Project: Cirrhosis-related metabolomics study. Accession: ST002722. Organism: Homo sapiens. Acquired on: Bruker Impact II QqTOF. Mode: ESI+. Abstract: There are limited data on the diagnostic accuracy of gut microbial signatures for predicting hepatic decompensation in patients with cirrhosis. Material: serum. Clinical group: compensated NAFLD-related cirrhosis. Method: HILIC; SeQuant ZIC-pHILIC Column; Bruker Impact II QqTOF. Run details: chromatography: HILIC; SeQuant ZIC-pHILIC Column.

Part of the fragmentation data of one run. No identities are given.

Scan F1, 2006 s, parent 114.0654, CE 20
70.0653 59
114.0672 100

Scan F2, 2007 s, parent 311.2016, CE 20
91.0550 100
149.0247 52
311.2034 48

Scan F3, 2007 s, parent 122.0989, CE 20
122.0967 100

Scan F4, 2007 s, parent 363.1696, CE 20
114.0669 100

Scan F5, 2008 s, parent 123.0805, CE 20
122.0962 100

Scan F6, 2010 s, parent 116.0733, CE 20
70.0659 76
72.0815 100

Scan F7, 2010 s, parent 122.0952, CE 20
122.0966 100

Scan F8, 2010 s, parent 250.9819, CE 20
196.9660 86
223.9771 97
241.9884 100

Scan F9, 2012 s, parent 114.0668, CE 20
70.0655 94
114.0671 100

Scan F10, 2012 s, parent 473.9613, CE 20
464.9606 66
473.9616 100

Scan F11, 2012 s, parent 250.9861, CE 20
196.9659 67
223.9762 100
241.9884 71
250.9866 43

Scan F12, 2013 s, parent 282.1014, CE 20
73.0287 100
282.1008 72
